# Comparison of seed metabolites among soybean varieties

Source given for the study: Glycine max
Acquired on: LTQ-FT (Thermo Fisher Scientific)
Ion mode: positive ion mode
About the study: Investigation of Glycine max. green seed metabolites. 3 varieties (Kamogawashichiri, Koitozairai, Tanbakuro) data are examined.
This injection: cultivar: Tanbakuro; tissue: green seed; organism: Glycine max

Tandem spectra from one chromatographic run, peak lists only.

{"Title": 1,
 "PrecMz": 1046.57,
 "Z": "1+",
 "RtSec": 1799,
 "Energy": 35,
 "mzs": [405.48,423.34,424.45,511.41,581.33,582.48,587.29,599.20,600.10,651.19,669.26,718.51,719.15,719.94,736.93,763.24,898.96,899.85],
 "intensities": [20,71,17,31,100,22,9,26,6,10,26,18,14,8,12,9,40,10]}

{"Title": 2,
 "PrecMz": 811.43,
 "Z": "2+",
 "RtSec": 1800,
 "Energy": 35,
 "mzs": [665.85,666.59,680.16,681.18,722.70,727.67,736.61,737.53,788.22,789.28,793.03,793.75,1065.55,1066.58,1164.59,1165.63,1221.63,1222.66],
 "intensities": [8,12,58,12,14,5,100,24,20,5,6,5,9,4,19,11,12,7]}

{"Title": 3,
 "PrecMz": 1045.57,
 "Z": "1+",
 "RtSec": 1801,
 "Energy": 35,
 "mzs": [381.39,405.44,423.40,493.05,511.35,535.06,580.77,581.48,599.30,607.57,617.12,668.98,718.46,719.07,736.81,851.14,899.06,993.37],
 "intensities": [5,25,100,5,40,6,13,75,30,6,6,17,8,13,8,10,65,7]}

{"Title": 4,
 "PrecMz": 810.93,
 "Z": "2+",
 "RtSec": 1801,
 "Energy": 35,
 "mzs": [666.09,667.06,679.83,680.54,722.61,736.62,737.63,787.88,788.64,793.51,994.64,1065.58,1066.53,1164.58,1165.60,1166.62,1221.56,1222.64],
 "intensities": [18,5,40,28,14,100,22,10,8,6,6,9,5,17,14,5,10,7]}

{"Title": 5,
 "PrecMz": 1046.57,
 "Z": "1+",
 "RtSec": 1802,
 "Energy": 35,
 "mzs": [405.41,423.34,424.43,441.26,511.39,512.48,581.36,582.49,599.10,616.75,669.33,707.03,718.87,719.97,736.69,763.07,899.05,900.04],
 "intensities": [12,81,14,5,30,6,100,20,34,6,20,8,35,6,11,7,60,16]}

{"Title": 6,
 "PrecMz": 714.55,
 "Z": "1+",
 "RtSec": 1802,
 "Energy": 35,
 "mzs": [534.43,573.47,696.40],
 "intensities": [16,10,100]}

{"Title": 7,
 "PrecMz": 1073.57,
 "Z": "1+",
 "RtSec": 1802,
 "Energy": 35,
 "mzs": [365.32,403.36,405.43,421.25,423.37,511.31,581.44,599.06,617.20,669.26,686.80,746.83,764.89,927.17],
 "intensities": [6,5,15,5,90,23,100,34,5,8,5,15,6,65]}

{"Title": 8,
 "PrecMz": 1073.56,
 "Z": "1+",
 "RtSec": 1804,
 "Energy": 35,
 "mzs": [365.42,405.51,423.34,441.21,511.31,581.48,598.72,599.45,669.23,734.92,746.75,927.11],
 "intensities": [6,15,87,4,18,100,7,21,10,5,18,80]}

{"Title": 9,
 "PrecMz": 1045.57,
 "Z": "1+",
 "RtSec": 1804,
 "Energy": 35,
 "mzs": [339.09,365.39,405.31,423.35,441.32,493.16,511.38,581.35,598.88,599.50,617.14,669.29,707.01,718.66,736.75,828.71,898.45,899.10],
 "intensities": [5,7,20,81,8,9,33,100,18,15,5,15,10,35,6,5,9,71]}

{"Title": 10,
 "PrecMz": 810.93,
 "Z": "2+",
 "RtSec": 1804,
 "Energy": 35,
 "mzs": [666.21,679.91,680.52,722.64,727.74,736.66,737.68,788.15,793.19,1065.53,1066.50,1164.56,1165.55,1221.61,1222.55],
 "intensities": [15,35,33,16,6,100,14,16,7,10,5,20,10,8,4]}

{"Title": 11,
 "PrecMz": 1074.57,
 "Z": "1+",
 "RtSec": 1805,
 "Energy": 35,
 "mzs": [405.44,423.36,424.39,441.14,511.32,512.39,581.36,582.45,587.44,599.22,600.40,669.27,734.87,744.96,746.70,747.45,927.19,928.25],
 "intensities": [21,83,21,7,23,6,99,26,5,34,6,18,6,5,14,5,100,19]}

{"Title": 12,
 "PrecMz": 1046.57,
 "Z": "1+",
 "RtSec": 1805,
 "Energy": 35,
 "mzs": [405.42,423.33,424.47,441.29,511.32,512.31,580.79,581.41,582.53,587.17,599.20,600.18,669.19,670.33,718.89,736.72,899.06,900.24],
 "intensities": [20,75,15,7,35,6,10,81,19,7,31,8,25,8,19,7,100,22]}
